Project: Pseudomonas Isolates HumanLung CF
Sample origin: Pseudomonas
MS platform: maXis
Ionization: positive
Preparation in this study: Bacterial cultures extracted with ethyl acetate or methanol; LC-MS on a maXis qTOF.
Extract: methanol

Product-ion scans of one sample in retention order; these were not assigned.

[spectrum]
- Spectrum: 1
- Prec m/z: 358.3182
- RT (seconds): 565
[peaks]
175.0592: 31
181.0431: 37
229.1397: 30
250.2820: 45
267.2802: 29
268.2779: 100
270.2433: 29
285.2764: 38
290.3598: 30
297.9695: 34
303.0568: 37
338.3426: 38
341.3012: 55
343.2095: 39
344.3047: 32
356.2571: 34

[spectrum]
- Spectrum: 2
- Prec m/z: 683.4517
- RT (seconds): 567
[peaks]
129.1071: 86
133.0822: 100
158.9577: 81
226.9435: 67
240.1075: 78
269.1358: 60
293.2353: 67
310.9108: 62
318.1692: 74
331.0918: 67
344.2680: 69
345.9016: 60
353.2710: 86
430.9142: 91
441.3057: 86
443.2682: 76
455.2531: 69
522.1850: 66
570.8583: 81
614.3253: 66
621.4124: 62
622.8417: 76
628.8744: 74
679.4164: 67
679.4995: 67
680.4489: 62
680.9368: 81
681.4904: 81

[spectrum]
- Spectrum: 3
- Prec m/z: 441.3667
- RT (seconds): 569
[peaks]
245.1093: 36
286.3059: 42
308.8970: 44
325.2637: 38
341.2292: 44
371.1748: 49
373.9729: 43
381.2958: 40
385.2396: 51
398.0577: 41
406.7060: 53
421.2917: 50
438.2017: 49
439.2227: 41
439.2581: 100
439.7816: 54

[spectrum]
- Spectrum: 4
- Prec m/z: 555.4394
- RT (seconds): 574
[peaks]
162.0832: 82
185.1566: 65
210.9741: 65
301.0751: 85
303.1189: 69
311.2894: 82
340.3214: 98
371.0959: 73
422.8810: 89
431.5251: 78
489.1475: 64
510.8347: 82
520.2582: 65
522.3479: 89
523.5673: 65
525.3781: 84
552.3541: 93
552.4449: 64
552.4824: 71
552.8098: 89
553.0484: 75
553.3126: 100
553.4903: 73

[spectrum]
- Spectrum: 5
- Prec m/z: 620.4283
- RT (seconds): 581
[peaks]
125.1366: 64
158.9653: 60
166.0848: 75
200.9471: 48
254.1403: 52
276.1134: 64
377.2234: 56
420.8834: 55
451.1278: 53
460.2977: 53
539.2354: 45
572.4140: 60
600.9171: 53
609.4254: 65
609.9248: 53
617.3459: 38
617.4199: 60
617.9290: 100
618.3661: 53
618.4345: 56
618.9006: 48

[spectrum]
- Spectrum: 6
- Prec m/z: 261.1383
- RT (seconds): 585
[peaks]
121.9345: 21
127.9229: 21
137.8268: 21
147.0653: 17
147.8239: 17
152.8148: 19
161.0971: 21
175.0631: 100
177.1823: 19
184.8512: 18
188.0679: 19
200.0737: 27
217.1544: 20
233.7833: 27
248.7391: 18
259.1197: 16
259.1489: 19

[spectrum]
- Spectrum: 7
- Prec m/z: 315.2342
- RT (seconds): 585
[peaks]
147.0605: 45
202.0853: 53
213.1503: 65
258.1908: 48
296.3224: 78
297.3307: 36
313.1356: 54
313.1602: 55
313.2111: 100
313.2361: 100
313.3456: 49

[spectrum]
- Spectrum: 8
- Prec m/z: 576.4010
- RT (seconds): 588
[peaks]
177.1093: 48
191.9402: 52
201.0795: 42
217.1014: 41
239.1620: 44
298.1721: 53
308.8967: 46
336.2597: 53
336.7671: 61
338.2328: 51
352.2207: 54
362.2763: 46
387.8151: 49
394.2201: 53
410.2728: 53
485.7962: 63
516.4808: 41
519.4785: 45
559.4307: 41
565.3901: 57
565.9028: 45
566.3982: 48
569.3235: 45
573.3513: 54
573.9030: 82
574.3433: 54
574.4193: 99
574.8998: 100

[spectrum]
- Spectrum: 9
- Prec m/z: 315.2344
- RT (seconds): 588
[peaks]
158.9576: 52
175.0603: 28
258.1842: 47
267.0572: 43
313.0816: 47
313.1530: 42
313.2028: 100
313.3447: 40

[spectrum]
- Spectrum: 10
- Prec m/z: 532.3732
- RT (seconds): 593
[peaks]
199.0872: 50
200.9697: 64
257.9384: 70
264.8997: 48
276.1631: 71
311.2971: 50
355.3685: 57
395.7232: 52
402.2887: 52
410.1927: 50
415.2614: 49
463.2865: 71
499.3575: 54
508.0067: 57
521.3627: 64
521.8828: 71
529.3257: 40
529.5402: 48
529.8103: 55
529.8699: 100
529.9569: 79
530.2729: 45
530.3801: 78
530.4425: 44
530.8458: 50

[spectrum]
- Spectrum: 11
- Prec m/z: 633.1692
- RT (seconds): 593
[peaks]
122.1434: 54
158.9664: 87
165.0940: 48
167.1147: 49
211.1971: 61
226.9649: 60
245.0596: 47
247.2071: 46
278.9508: 52
283.2674: 46
284.0280: 49
289.1206: 48
294.9449: 51
300.0685: 63
357.0680: 52
373.0961: 46
420.2267: 47
430.9106: 66
493.4252: 100
494.4168: 93
496.0772: 61
498.9026: 60
543.4714: 55
569.3156: 47
594.7972: 48
598.3788: 77
618.4504: 49
631.3120: 49

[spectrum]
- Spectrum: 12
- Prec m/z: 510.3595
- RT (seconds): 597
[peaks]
109.1025: 26
159.1085: 28
210.8996: 21
210.9718: 20
226.9559: 18
265.1396: 20
311.2833: 18
318.1519: 20
320.1744: 27
347.0984: 18
357.1940: 20
373.2161: 29
381.8637: 19
406.2174: 18
441.9461: 20
448.4657: 20
472.2806: 19
479.2895: 25
499.3439: 52
499.8425: 25
507.3296: 100
507.8075: 64
507.8635: 22
508.2180: 18
508.2728: 19
508.3861: 22
508.8012: 21
508.8478: 27
